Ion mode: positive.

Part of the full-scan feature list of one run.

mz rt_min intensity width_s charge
562.344 53.09 2.7e4 314 -
562.328 53.09 2.1e4 184 -
1107.675 53.09 1.6e4 54 -
1124.510 53.09 8.1e3 16 -
1101.634 53.09 7.7e3 18 -
494.121 53.09 6.4e3 11 -
726.421 53.12 8.0e3 10 -
1139.726 53.12 7.7e3 19 -
864.654 53.15 1.4e4 37 -
235.186 53.15 1.2e4 29 -
308.000 53.18 3.6e4 24 -
359.750 53.18 1.8e4 52 -
539.606 53.18 1.3e4 13 -
359.756 53.18 1.2e4 22 -
924.272 53.18 1.1e4 18 -
378.007 53.18 5.5e3 19 -
188.019 53.20 3.0e4 37 -
728.331 53.20 1.4e4 27 -
1126.611 53.20 1.1e4 8 -
304.636 53.20 9.8e3 110 -
235.167 53.20 8.8e3 11 -
816.657 53.23 3.2e4 52 1
703.213 53.23 2.0e4 30 -
1123.508 53.23 1.3e4 9 -
726.407 53.23 1.1e4 62 -
236.168 53.23 8.6e3 21 -
188.020 53.26 2.8e4 8 -
257.147 53.26 1.6e4 26 -
1125.760 53.26 1.5e4 34 -
377.049 53.26 1.3e4 14 -
1140.697 53.26 8.8e3 28 -
363.174 53.28 1.9e4 62 -
1139.577 53.28 1.6e4 76 1
1067.645 53.28 1.2e4 35 -
223.567 53.28 1.0e4 19 -
363.188 53.28 9.7e3 17 -
235.161 53.28 8.9e3 74 -
728.351 53.28 8.0e3 13 -
181.095 53.28 7.9e3 9 -
810.342 53.28 7.3e3 9 -
